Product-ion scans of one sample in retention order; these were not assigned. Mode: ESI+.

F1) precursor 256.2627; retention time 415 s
|MZ|int|
|:-:|:-:|
|83.086|13|
|84.088|8|
|111.116|5|
|117.956|7|
|128.953|5|
|139.100|9|
|181.071|13|
|183.072|10|
|204.960|9|
|215.887|8|
|216.892|16|
|217.115|8|
|217.883|6|
|219.861|6|
|230.884|9|
|231.881|10|
|235.897|7|
|239.182|7|
|239.901|7|
|251.908|9|
|256.265|100|

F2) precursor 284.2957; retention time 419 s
|MZ|int|
|:-:|:-:|
|102.093|8|
|111.113|8|
|113.060|8|
|114.092|7|
|115.965|4|
|121.098|5|
|139.002|8|
|141.144|10|
|158.146|8|
|158.161|6|
|186.184|7|
|187.138|9|
|210.878|6|
|213.881|6|
|214.212|12|
|216.149|6|
|220.880|6|
|233.899|7|
|241.885|8|
|243.137|7|
|243.885|6|
|245.154|14|
|245.881|4|
|249.928|5|
|261.877|5|
|263.122|5|
|281.099|6|
|284.297|100|

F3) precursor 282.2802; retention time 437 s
|MZ|int|
|:-:|:-:|
|96.080|8|
|97.065|7|
|153.055|8|
|165.143|13|
|203.130|10|
|208.145|14|
|208.886|6|
|217.851|4|
|241.079|7|
|241.891|8|
|242.135|10|
|243.130|9|
|243.879|14|
|249.260|6|
|259.899|6|
|261.891|7|
|261.915|6|
|282.281|100|

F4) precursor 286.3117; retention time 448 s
|MZ|int|
|:-:|:-:|
|85.098|6|
|89.052|14|
|129.098|7|
|131.047|7|
|177.109|8|
|192.871|14|
|206.861|7|
|222.875|9|
|230.869|11|
|233.899|7|
|234.900|7|
|235.886|6|
|240.105|7|
|242.891|4|
|243.870|8|
|243.895|16|
|244.235|11|
|245.879|6|
|246.869|4|
|261.890|11|
|264.905|13|
|281.898|11|
|286.310|100|

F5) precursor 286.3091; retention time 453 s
|MZ|int|
|:-:|:-:|
|74.935|10|
|82.067|6|
|83.083|11|
|85.100|7|
|91.059|7|
|113.054|8|
|128.960|5|
|169.173|6|
|183.042|9|
|184.928|7|
|194.868|7|
|195.866|7|
|217.174|6|
|217.881|5|
|220.868|19|
|230.884|7|
|232.872|8|
|241.133|11|
|243.881|6|
|251.909|13|
|258.911|8|
|261.922|6|
|263.913|7|
|268.305|8|
|269.241|5|
|270.188|7|
|284.296|36|
|286.309|100|

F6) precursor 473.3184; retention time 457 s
|MZ|int|
|:-:|:-:|
|79.054|4|
|101.063|5|
|155.022|8|
|173.036|13|
|215.139|5|
|246.233|4|
|249.068|67|
|250.081|7|
|305.133|53|
|306.128|5|
|361.194|60|
|362.195|10|
|363.198|6|
|417.258|100|
|418.258|30|
|419.260|5|
|473.316|24|

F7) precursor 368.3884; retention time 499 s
|MZ|int|
|:-:|:-:|
|123.078|7|
|144.139|15|
|254.058|6|
|269.129|5|
|308.322|6|
|321.207|2|
|326.345|18|
|366.141|4|
|366.185|3|
|366.370|9|
|368.392|100|

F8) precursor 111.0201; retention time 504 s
|MZ|int|
|:-:|:-:|
|78.999|39|
|79.999|9|
|83.998|8|
|88.004|100|
|88.999|5|
|91.011|5|
|97.010|60|
|98.005|13|
|100.012|15|
|101.012|6|
|106.013|5|
|107.009|4|
|111.021|5|

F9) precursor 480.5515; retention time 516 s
|MZ|int|
|:-:|:-:|
|80.947|1|
|85.099|2|
|115.966|1|
|133.002|1|
|197.204|1|
|217.075|1|
|225.226|2|
|226.216|10|
|242.289|1|
|243.241|5|
|256.295|1|
|268.015|1|
|271.268|1|
|277.040|2|
|281.294|3|
|282.282|6|
|283.271|1|
|285.798|1|
|299.305|2|
|300.309|3|
|311.126|1|
|313.168|2|
|362.297|2|
|368.267|1|
|373.241|1|
|405.276|2|
|414.896|1|
|419.355|2|
|456.837|1|
|460.758|1|
|474.251|1|
|477.458|2|
|478.320|1|
|478.397|1|
|478.524|1|
|480.550|100|

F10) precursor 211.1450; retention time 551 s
|MZ|int|
|:-:|:-:|
|82.063|9|
|86.095|10|
|98.057|8|
|105.989|9|
|109.102|6|
|113.095|8|
|137.135|7|
|151.085|7|
|152.107|11|
|166.122|5|
|168.170|7|
|170.053|8|
|170.192|8|
|211.147|100|

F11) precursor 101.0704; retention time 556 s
|MZ|int|
|:-:|:-:|
|98.007|4|
|101.071|100|

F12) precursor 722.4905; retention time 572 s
|MZ|int|
|:-:|:-:|
|251.047|7|
|327.079|18|
|383.141|12|
|439.205|26|
|440.207|6|
|495.267|43|
|496.270|11|
|551.331|7|
|607.392|17|
|608.395|5|
|663.455|55|
|664.458|22|
|685.437|100|
|686.440|27|

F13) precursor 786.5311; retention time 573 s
|MZ|int|
|:-:|:-:|
|123.092|11|
|124.086|100|
|125.082|33|
|439.205|5|
|495.266|13|
|551.326|5|
|607.392|6|
|663.455|19|
|664.457|13|

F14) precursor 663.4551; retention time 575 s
|MZ|int|
|:-:|:-:|
|119.087|4|
|155.032|5|
|158.967|8|
|190.910|5|
|210.106|5|
|215.027|7|
|222.087|6|
|233.043|5|
|251.042|18|
|268.816|4|
|281.140|4|
|307.109|5|
|310.331|5|
|311.328|5|
|326.873|4|
|327.078|23|
|329.094|5|
|367.177|5|
|383.140|33|
|384.147|6|
|438.100|5|
|439.206|55|
|440.217|8|
|494.576|12|
|495.266|49|
|495.321|4|
|496.265|12|
|497.270|6|
|551.336|37|
|607.392|100|
|607.462|6|
|608.389|19|
|618.964|4|
|646.596|5|
|663.462|68|

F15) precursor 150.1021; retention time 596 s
|MZ|int|
|:-:|:-:|
|80.948|8|
|82.063|14|
|83.059|10|
|84.056|8|
|91.024|9|
|107.049|11|
|108.054|10|
|108.898|10|
|110.061|11|
|110.077|14|
|111.064|5|
|117.057|11|
|123.077|7|
|126.063|12|
|135.093|10|
|150.099|100|

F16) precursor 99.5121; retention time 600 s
|MZ|int|
|:-:|:-:|
|78.998|35|
|79.998|5|
|82.998|16|
|87.004|42|
|88.004|83|
|89.002|19|
|90.949|8|
|92.999|15|
|96.004|11|
|97.010|100|
|98.006|24|

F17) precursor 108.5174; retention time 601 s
|MZ|int|
|:-:|:-:|
|77.998|35|
|79.000|7|
|82.997|5|
|86.007|13|
|87.004|100|
|90.985|4|
|96.009|10|
|97.001|5|
|98.015|5|

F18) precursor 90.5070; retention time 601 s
|MZ|int|
|:-:|:-:|
|77.999|17|
|78.999|33|
|79.997|5|
|83.996|5|
|87.004|51|
|88.004|100|
|89.003|6|

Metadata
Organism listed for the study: Homo sapiens
Instrument: maXis
Material: culture supernatant
Medium: reinforced clostridial medium
Method: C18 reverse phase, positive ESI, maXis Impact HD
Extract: SPE, 100% methanol elution
Strain: Lactobacillus rhamnosus LMS2-1
Setting: aerobic
Data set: HMP cultures full set
Tags: bacteria, cultures, gut
MassIVE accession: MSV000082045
